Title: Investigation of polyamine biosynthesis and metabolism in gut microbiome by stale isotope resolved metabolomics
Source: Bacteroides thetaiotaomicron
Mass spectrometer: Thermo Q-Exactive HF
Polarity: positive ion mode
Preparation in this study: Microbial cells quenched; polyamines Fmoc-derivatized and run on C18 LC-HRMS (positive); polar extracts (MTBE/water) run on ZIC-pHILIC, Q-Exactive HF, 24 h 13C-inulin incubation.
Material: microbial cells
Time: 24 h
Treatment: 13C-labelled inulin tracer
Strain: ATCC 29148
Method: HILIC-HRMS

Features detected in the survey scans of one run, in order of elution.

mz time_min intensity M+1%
172.097 4.12 2.7e5 -
383.229 4.12 2.7e5 -
234.134 4.12 2.6e5 -
456.282 4.12 2.5e5 -
146.060 4.12 2.4e5 -
314.171 4.12 2.3e5 -
231.134 4.12 2.0e5 -
413.239 4.12 2.0e5 -
374.229 4.12 1.9e5 -
281.161 4.12 1.9e5 -
199.108 4.13 2.7e6 12
228.135 4.13 2.3e6 16
366.214 4.13 2.2e6 19
298.097 4.13 2.1e6 9
451.219 4.13 1.8e6 24
290.171 4.13 1.7e6 -
421.208 4.13 1.7e6 39
357.213 4.13 1.7e6 12
214.119 4.13 1.6e6 11
242.150 4.13 1.5e6 12
253.118 4.13 1.4e6 20
326.182 4.13 1.4e6 17
414.235 4.13 1.4e6 25
226.119 4.13 1.3e6 -
243.134 4.13 1.3e6 14
444.245 4.13 1.2e6 -
347.192 4.13 1.2e6 -
400.219 4.13 1.0e6 23
530.298 4.13 9.3e5 -
340.198 4.13 8.6e5 -
280.129 4.13 8.3e5 -
563.262 4.13 8.2e5 27
302.150 4.13 7.1e5 -
377.181 4.13 6.6e5 -
206.175 4.13 6.5e5 -
508.253 4.13 6.4e5 -
211.108 4.13 6.2e5 -
209.092 4.13 6.1e5 -
440.251 4.13 5.8e5 -
361.208 4.13 5.8e5 -
320.182 4.13 5.7e5 -
402.235 4.13 5.7e5 -
387.224 4.13 5.6e5 -
356.193 4.13 5.3e5 -
397.220 4.13 5.3e5 -
277.118 4.13 5.2e5 -
201.124 4.13 5.2e5 -
282.134 4.13 4.9e5 -
181.097 4.13 4.7e5 -
312.192 4.13 4.7e5 -
674.351 4.13 4.6e5 -
245.092 4.13 4.6e5 -
417.118 4.13 4.6e5 -
225.124 4.13 4.4e5 -
525.267 4.13 4.3e5 -
376.187 4.13 4.3e5 -
143.082 4.13 4.3e5 -
524.247 4.13 4.3e5 -
404.193 4.13 4.3e5 -
258.124 4.13 4.3e5 -
408.213 4.13 3.9e5 -
522.256 4.13 3.8e5 -
375.224 4.13 3.8e5 -
488.251 4.13 3.7e5 -
259.108 4.13 3.6e5 -
412.219 4.13 3.4e5 -
287.117 4.13 3.4e5 -
261.091 4.13 3.4e5 -
465.235 4.13 3.1e5 -
267.145 4.13 3.1e5 -
393.213 4.13 3.0e5 -
380.193 4.13 3.0e5 -
371.193 4.13 2.9e5 -
227.139 4.13 2.8e5 -
320.161 4.13 2.7e5 -
397.207 4.13 2.6e5 -
683.372 4.13 2.4e5 -
498.275 4.13 2.3e5 -
363.224 4.13 2.1e5 -
195.113 4.13 2.0e5 -
415.219 4.13 2.0e5 -
340.187 4.13 2.0e5 -
333.156 4.14 2.4e6 19
383.204 4.14 1.8e6 18
317.182 4.14 1.6e6 -
155.082 4.14 1.5e6 -
302.171 4.14 1.5e6 -
285.135 4.14 1.4e6 -
294.145 4.14 8.9e5 -
373.208 4.14 8.5e5 -
471.257 4.14 8.0e5 -
394.198 4.14 7.7e5 -
330.166 4.14 6.3e5 -
501.267 4.14 6.2e5 -
428.250 4.14 6.2e5 -
146.081 4.14 5.6e5 -
655.342 4.14 5.4e5 -
316.129 4.14 5.1e5 -
365.192 4.14 4.8e5 -
556.310 4.14 4.7e5 -
